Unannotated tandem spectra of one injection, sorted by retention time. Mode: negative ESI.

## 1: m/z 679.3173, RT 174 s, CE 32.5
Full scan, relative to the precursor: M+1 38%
[59.012:1.00]
[205.159:0.56]
[431.138:0.07]

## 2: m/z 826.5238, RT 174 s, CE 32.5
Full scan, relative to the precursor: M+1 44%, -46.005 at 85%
[283.265:1.00]
[152.995:0.77]
[78.957:0.53]
[379.249:0.16]
[437.266:0.14]
[419.257:0.10]
[566.887:0.09]
[129.920:0.08]
[240.834:0.08]
[354.984:0.08]
[117.976:0.08]
[785.680:0.08]
[218.203:0.07]
[284.271:0.07]
[120.869:0.07]
[59.012:0.07]

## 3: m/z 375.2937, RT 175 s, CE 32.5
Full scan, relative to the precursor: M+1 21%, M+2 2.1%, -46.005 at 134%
[91.567:1.00]
[122.595:0.58]
[122.236:0.54]
[230.780:0.51]
[67.547:0.50]
[303.746:0.48]
[50.117:0.42]
[105.995:0.40]
[59.432:0.39]

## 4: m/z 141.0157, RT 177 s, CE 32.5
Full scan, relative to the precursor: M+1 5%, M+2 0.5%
[59.012:1.00]

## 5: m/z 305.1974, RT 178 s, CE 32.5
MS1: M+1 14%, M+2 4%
[219.087:1.00]
[305.197:0.85]
[289.166:0.51]
[59.012:0.13]
[141.016:0.09]
[256.768:0.07]
[273.142:0.07]
[95.872:0.06]
[80.978:0.06]

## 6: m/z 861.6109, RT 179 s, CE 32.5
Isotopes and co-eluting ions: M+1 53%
[295.227:1.00]
[283.264:0.85]
[296.232:0.69]
[284.267:0.53]
[61.987:0.38]
[787.568:0.38]
[78.957:0.36]
[277.216:0.34]
[278.220:0.32]
[171.103:0.31]
[241.011:0.22]
[281.246:0.17]
[419.708:0.17]
[389.934:0.16]
[168.043:0.14]
[279.234:0.14]
[196.140:0.14]
[73.951:0.12]

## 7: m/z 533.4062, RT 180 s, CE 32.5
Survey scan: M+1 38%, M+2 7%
[59.012:1.00]
[473.385:0.49]
[219.087:0.11]
[457.356:0.11]
[387.275:0.06]

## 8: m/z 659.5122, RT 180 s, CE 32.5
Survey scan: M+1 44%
[78.957:1.00]
[168.042:0.92]
[659.515:0.38]
[346.948:0.07]
[651.057:0.07]
[64.025:0.07]

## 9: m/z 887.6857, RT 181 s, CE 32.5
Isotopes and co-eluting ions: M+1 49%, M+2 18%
[78.957:1.00]
[813.649:0.90]
[168.042:0.84]
[813.791:0.09]
[321.241:0.05]
[867.362:0.05]
[819.902:0.05]
[802.270:0.04]
[497.712:0.04]
[150.174:0.04]
[190.178:0.04]
[198.144:0.04]

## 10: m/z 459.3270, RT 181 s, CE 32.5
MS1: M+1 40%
[459.327:1.00]
[51.037:0.05]
[144.928:0.01]
[88.091:0.01]
[70.997:0.01]

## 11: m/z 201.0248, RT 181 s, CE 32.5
[59.012:1.00]
[201.025:0.18]
[87.007:0.10]
[157.035:0.07]

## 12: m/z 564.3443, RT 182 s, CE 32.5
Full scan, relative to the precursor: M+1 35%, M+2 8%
[564.344:1.00]
[85.003:0.02]
[553.014:0.01]
[387.812:0.01]
[271.911:0.01]
[52.024:0.01]
[53.923:0.01]

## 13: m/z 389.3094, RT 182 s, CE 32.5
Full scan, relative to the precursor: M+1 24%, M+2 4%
[59.012:1.00]

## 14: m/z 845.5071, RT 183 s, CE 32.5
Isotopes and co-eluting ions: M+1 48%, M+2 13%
[61.987:1.00]
[809.546:0.07]
[433.496:0.06]
[620.026:0.06]

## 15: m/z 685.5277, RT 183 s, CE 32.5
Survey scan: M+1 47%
[78.957:1.00]
[168.042:0.67]
[407.784:0.27]
[337.263:0.26]
[685.533:0.23]
[85.050:0.22]
[104.006:0.21]
[82.039:0.20]

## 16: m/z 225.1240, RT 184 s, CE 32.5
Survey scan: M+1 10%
[225.124:1.00]
[182.118:0.39]
[103.090:0.04]
[121.133:0.04]
[118.124:0.04]
[77.073:0.03]
[64.993:0.03]

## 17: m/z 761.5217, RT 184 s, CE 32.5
[78.957:1.00]
[168.042:0.56]
[687.541:0.35]
[152.995:0.26]
[255.233:0.16]
[281.248:0.14]
[283.264:0.13]
[282.251:0.13]
[284.268:0.11]
[256.235:0.08]
[298.246:0.06]
[59.012:0.06]
[297.243:0.06]
[417.241:0.06]
[258.121:0.05]
[107.110:0.04]
[317.844:0.04]
[134.135:0.04]

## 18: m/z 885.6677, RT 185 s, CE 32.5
[283.264:1.00]
[241.012:0.73]
[78.957:0.67]
[303.233:0.61]
[152.995:0.36]
[168.042:0.25]
[811.632:0.23]
[419.257:0.23]
[223.001:0.16]
[581.311:0.14]
[96.968:0.11]
[259.244:0.07]
[297.039:0.06]
[259.022:0.05]

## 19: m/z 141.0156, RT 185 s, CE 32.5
[59.012:1.00]

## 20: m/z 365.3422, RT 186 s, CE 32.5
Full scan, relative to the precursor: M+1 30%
[365.342:1.00]
[59.012:0.28]
[305.197:0.11]
[219.087:0.05]
[224.113:0.03]
[283.264:0.03]
[65.947:0.03]

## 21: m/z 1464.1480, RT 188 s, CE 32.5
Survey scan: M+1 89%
[687.545:1.00]
[168.042:0.40]

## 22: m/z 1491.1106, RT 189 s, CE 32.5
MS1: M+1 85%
[283.264:1.00]
[701.513:0.55]
[152.995:0.42]
[281.248:0.37]
[419.257:0.36]
[437.267:0.14]
[788.547:0.08]
[417.241:0.08]
[687.544:0.06]
[168.042:0.06]

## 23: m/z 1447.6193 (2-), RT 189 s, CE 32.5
[687.545:1.00]
[283.264:0.46]
[701.512:0.41]
[688.548:0.30]
[281.249:0.29]
[419.257:0.16]
[616.470:0.11]
[702.518:0.11]
[802.562:0.08]
[437.268:0.08]
[284.268:0.06]
[788.542:0.05]
[282.252:0.04]
[642.486:0.04]

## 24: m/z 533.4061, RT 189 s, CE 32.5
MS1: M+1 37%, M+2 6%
[59.012:1.00]
[473.385:0.55]
[219.087:0.17]
[457.355:0.13]
[387.276:0.07]

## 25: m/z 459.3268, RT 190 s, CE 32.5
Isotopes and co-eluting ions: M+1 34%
[459.327:1.00]
[51.038:0.05]
[163.112:0.03]
[51.035:0.02]
[346.912:0.02]
[61.028:0.02]
[448.770:0.02]
[223.237:0.02]
[59.012:0.02]
[80.043:0.02]

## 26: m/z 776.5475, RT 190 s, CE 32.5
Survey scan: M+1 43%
[78.957:1.00]
[168.042:0.68]
[283.264:0.51]
[702.564:0.47]
[281.248:0.37]
[152.995:0.32]
[282.252:0.26]
[253.217:0.15]
[269.248:0.14]
[284.269:0.13]
[255.234:0.12]
[419.259:0.12]
[59.012:0.10]
[169.046:0.07]
[741.177:0.07]
[96.968:0.06]
[357.863:0.05]
[316.964:0.05]

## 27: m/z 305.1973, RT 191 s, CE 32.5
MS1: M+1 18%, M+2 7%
[219.087:1.00]
[305.197:0.89]
[289.166:0.49]
[59.012:0.19]
[141.015:0.09]
[243.061:0.07]
[261.017:0.07]
[223.748:0.06]

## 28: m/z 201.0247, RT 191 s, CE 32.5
[59.012:1.00]
[201.025:0.19]
[157.035:0.09]
[87.007:0.06]

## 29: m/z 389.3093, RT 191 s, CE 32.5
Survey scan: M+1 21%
[59.012:1.00]

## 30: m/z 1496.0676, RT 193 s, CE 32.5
[303.233:1.00]
[255.233:0.61]
[738.507:0.24]
[452.278:0.10]
[279.233:0.08]
[259.243:0.06]
[196.037:0.05]
[140.010:0.05]

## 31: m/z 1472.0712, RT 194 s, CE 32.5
[279.233:1.00]
[255.233:0.65]
[303.233:0.44]
[280.236:0.28]
[281.248:0.19]
[256.237:0.17]
[304.237:0.11]
[715.505:0.10]
[714.505:0.09]
[452.274:0.08]
[140.010:0.08]
[282.252:0.07]
[253.217:0.06]
[916.286:0.05]
[543.067:0.05]
[500.006:0.05]
[256.277:0.05]
[1109.364:0.05]

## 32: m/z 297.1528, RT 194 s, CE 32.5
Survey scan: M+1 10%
[297.153:1.00]
[183.012:0.10]
[194.106:0.02]

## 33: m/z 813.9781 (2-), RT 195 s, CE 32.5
[290.088:1.00]
[835.285:0.74]
[673.232:0.63]
[113.023:0.53]
[438.144:0.20]
[674.231:0.17]
[648.631:0.17]
[813.978:0.14]
[367.360:0.13]
[655.221:0.13]
[392.390:0.12]
[161.044:0.11]
[142.050:0.10]
[1337.856:0.10]
[836.292:0.10]
[572.184:0.09]
[152.994:0.09]
[649.634:0.07]

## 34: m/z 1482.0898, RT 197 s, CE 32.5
[303.233:1.00]
[722.513:0.25]
[436.283:0.14]
[418.275:0.07]
[259.243:0.07]
[329.248:0.05]
[140.010:0.04]

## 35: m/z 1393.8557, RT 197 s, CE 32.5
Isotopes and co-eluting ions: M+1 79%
[113.023:1.00]
[1333.831:0.59]
[161.045:0.42]
[101.023:0.42]
[1130.756:0.18]
[100.039:0.18]
[968.705:0.16]
[220.080:0.13]
[954.572:0.13]
[221.067:0.13]
[806.650:0.12]
[448.141:0.11]
[527.428:0.11]
[143.033:0.10]
[119.034:0.10]
[488.424:0.10]
[654.093:0.09]
[288.801:0.08]

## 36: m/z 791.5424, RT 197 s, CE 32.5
[78.957:1.00]
[168.042:0.93]
[717.590:0.60]
[283.266:0.48]
[284.270:0.32]
[327.233:0.29]
[328.237:0.26]
[140.011:0.15]
[59.012:0.13]
[281.249:0.08]
[196.037:0.08]
[329.249:0.07]
[282.251:0.06]
[284.250:0.05]
[330.252:0.05]
[481.315:0.05]

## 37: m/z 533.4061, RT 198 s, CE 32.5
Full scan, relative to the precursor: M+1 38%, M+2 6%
[59.012:1.00]
[473.385:0.54]
[219.087:0.18]
[457.354:0.10]
[387.276:0.09]

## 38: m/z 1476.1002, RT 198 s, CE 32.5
[281.248:1.00]
[255.233:0.32]
[716.522:0.15]

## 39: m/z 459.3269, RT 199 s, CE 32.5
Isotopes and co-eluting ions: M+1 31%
[459.327:1.00]
[51.037:0.05]
[266.915:0.03]
[403.262:0.03]
[315.105:0.03]
[351.123:0.02]
[108.089:0.02]

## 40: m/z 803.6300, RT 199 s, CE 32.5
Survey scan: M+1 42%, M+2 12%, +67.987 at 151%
[281.248:1.00]
[282.252:0.67]
[78.957:0.66]
[168.042:0.65]
[729.591:0.44]
[59.012:0.23]
[255.232:0.08]
[280.237:0.07]
[464.315:0.06]
[734.291:0.06]
[265.148:0.05]
[296.803:0.05]
[734.157:0.05]
[361.156:0.05]
[274.275:0.05]
[621.419:0.04]
[399.078:0.04]

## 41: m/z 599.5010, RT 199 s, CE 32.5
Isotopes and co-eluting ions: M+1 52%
[61.987:1.00]

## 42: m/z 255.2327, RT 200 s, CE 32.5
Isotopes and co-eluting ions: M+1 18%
[255.233:1.00]
[63.809:0.01]

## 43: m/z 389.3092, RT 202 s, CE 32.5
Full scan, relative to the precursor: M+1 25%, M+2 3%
[59.012:1.00]

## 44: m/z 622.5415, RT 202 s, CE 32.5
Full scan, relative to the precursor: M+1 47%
[59.012:1.00]
[562.518:0.62]
[308.297:0.51]
[110.910:0.34]
[319.262:0.32]
[143.869:0.31]
[57.951:0.21]

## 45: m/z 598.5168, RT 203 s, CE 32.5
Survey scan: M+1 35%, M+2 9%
[61.987:1.00]
[59.012:0.07]

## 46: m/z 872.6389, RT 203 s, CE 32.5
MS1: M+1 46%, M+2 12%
[78.957:1.00]
[168.042:0.78]
[307.264:0.59]
[798.656:0.57]
[281.248:0.36]
[283.264:0.23]
[279.233:0.22]
[61.987:0.18]
[335.296:0.14]
[309.280:0.13]
[797.648:0.09]
[255.232:0.09]
[311.296:0.07]
[169.046:0.07]
[367.358:0.06]
[152.995:0.05]

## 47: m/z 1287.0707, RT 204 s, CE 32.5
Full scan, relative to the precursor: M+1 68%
[91.569:1.00]
[91.563:0.59]
[303.235:0.37]
[107.745:0.27]
[243.172:0.26]
[149.228:0.26]
[177.987:0.26]
[188.302:0.25]
[129.429:0.24]
[107.549:0.23]
[90.267:0.22]

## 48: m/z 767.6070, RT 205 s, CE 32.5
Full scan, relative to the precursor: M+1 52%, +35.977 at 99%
[140.011:1.00]
[78.957:0.86]
[767.608:0.25]
[59.012:0.22]
[304.236:0.19]
[303.231:0.18]
[283.265:0.15]
[617.618:0.14]
[284.268:0.13]
[524.062:0.12]
[236.019:0.12]
[686.012:0.12]
[313.973:0.12]
[332.269:0.12]
[61.012:0.11]
[472.034:0.11]
[147.971:0.10]
[277.792:0.10]

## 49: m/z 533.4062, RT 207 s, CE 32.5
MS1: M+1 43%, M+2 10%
[59.012:1.00]
[473.385:0.57]
[219.087:0.16]
[457.352:0.15]
[387.277:0.08]

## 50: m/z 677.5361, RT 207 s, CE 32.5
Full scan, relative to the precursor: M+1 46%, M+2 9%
[59.012:1.00]

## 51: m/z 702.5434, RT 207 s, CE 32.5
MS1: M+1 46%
[59.012:1.00]
[255.233:0.66]
[388.359:0.54]
[642.581:0.44]
[235.206:0.16]
[261.222:0.11]
[345.316:0.09]
[363.327:0.08]
[386.342:0.07]
[594.562:0.06]
[78.957:0.06]
[404.351:0.05]
[287.756:0.04]
[283.268:0.04]

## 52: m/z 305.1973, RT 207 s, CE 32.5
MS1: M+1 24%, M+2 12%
[219.087:1.00]
[305.197:0.92]
[289.166:0.57]
[59.012:0.22]
[141.016:0.14]
[203.858:0.06]
[136.014:0.06]

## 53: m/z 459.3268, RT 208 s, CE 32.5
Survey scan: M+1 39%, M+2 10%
[459.327:1.00]
[51.037:0.05]
[406.701:0.03]
[397.862:0.03]
[243.752:0.02]
[159.139:0.02]
[145.988:0.02]
[108.013:0.02]

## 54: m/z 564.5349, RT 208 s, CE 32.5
[326.326:1.00]
[325.323:0.89]
[297.291:0.85]
[298.293:0.81]
[322.855:0.28]
[197.826:0.22]
[101.112:0.20]
[116.837:0.19]

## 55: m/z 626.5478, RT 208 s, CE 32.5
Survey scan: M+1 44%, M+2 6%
[61.987:1.00]
[59.012:0.12]
[566.553:0.04]

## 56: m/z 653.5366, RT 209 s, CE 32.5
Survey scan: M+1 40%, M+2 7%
[59.012:1.00]
[593.570:0.05]

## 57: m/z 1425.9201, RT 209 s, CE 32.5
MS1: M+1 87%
[1365.900:1.00]
[113.023:0.92]
[161.045:0.67]
[101.023:0.40]
[1162.808:0.30]
[100.039:0.26]
[143.034:0.24]
[221.066:0.24]
[220.082:0.21]
[838.713:0.16]
[119.034:0.16]
[424.146:0.16]
[179.055:0.12]
[1000.767:0.12]
[676.667:0.08]
[125.023:0.07]
[263.078:0.06]
[335.699:0.05]

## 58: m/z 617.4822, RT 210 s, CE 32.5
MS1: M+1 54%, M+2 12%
[601.453:1.00]
[531.374:0.90]
[363.185:0.80]
[69.946:0.07]
[59.043:0.06]

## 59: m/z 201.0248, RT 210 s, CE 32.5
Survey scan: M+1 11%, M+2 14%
[59.012:1.00]
[201.025:0.18]
[87.007:0.09]
[157.035:0.08]

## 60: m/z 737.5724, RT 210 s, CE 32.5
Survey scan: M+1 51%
[59.012:1.00]
[89.023:0.11]
[677.442:0.08]
[240.848:0.06]
[278.205:0.06]
[219.930:0.06]
[130.095:0.06]
[318.846:0.05]
[393.172:0.05]
[136.888:0.05]
[110.958:0.05]

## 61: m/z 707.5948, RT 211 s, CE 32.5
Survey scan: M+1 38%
[61.987:1.00]
[59.012:0.13]
[647.614:0.07]

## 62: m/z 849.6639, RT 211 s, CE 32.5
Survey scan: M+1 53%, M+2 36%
[168.042:1.00]
[78.957:0.94]
[799.670:0.70]

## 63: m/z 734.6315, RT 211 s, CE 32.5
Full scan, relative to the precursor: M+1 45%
[89.023:1.00]

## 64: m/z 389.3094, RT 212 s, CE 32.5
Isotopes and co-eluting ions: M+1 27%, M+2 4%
[59.012:1.00]

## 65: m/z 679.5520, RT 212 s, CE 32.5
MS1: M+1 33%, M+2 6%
[59.012:1.00]
[619.583:0.06]

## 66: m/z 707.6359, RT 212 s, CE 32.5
[61.987:1.00]
[59.012:0.69]
[647.617:0.35]
[391.378:0.24]
[390.375:0.16]
[237.222:0.10]
[238.226:0.06]
[263.238:0.05]
[389.362:0.05]
[348.336:0.04]
[599.598:0.04]
[264.241:0.04]

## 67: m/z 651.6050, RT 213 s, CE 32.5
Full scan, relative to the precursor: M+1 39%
[59.012:1.00]
[325.322:0.21]
[591.584:0.17]

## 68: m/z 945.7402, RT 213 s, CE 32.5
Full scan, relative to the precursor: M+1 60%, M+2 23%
[297.152:1.00]
[644.510:0.42]
[260.730:0.41]
[78.958:0.41]
[750.108:0.40]
[502.264:0.36]

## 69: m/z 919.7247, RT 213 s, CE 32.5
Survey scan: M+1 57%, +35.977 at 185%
[78.957:1.00]
[168.043:0.71]
[294.169:0.52]
[845.701:0.49]
[447.346:0.49]
[483.818:0.47]
[342.161:0.46]
[223.981:0.45]
[266.980:0.44]
[633.776:0.43]
[122.938:0.37]

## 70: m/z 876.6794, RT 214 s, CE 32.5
[78.957:1.00]
[168.042:0.79]
[802.685:0.66]
[61.987:0.59]
[801.680:0.11]
[169.046:0.10]
[255.233:0.06]
[170.047:0.04]
[80.962:0.04]

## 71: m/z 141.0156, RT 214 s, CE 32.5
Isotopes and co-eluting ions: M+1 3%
[59.012:1.00]

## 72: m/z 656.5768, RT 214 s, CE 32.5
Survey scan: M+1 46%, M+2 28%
[59.012:1.00]
[581.960:0.11]
[336.678:0.10]
[88.060:0.08]
[67.013:0.07]

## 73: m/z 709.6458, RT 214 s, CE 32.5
[61.987:1.00]
[59.012:0.06]

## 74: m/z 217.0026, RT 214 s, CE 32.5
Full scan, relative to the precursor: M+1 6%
[59.012:1.00]
[174.991:0.39]
[217.002:0.21]

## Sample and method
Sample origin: Homo sapiens
Mass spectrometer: Thermo Q Exactive Orbitrap
Extract: methanol
Clinical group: MSUD after liver transplant
Material: whole blood
Method: reversed-phase C18, negative mode
Sample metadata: disease state: Pool of MSUD with transplant; chromatography: Reversed phase; Phenomenex Kinetex C18 (30 x 2.1mm,1.7um)
Title: Untargeted lipidomics characterization of blood samples from patients with maple syrup urine disease (MSUD) in comparison to healthy controls
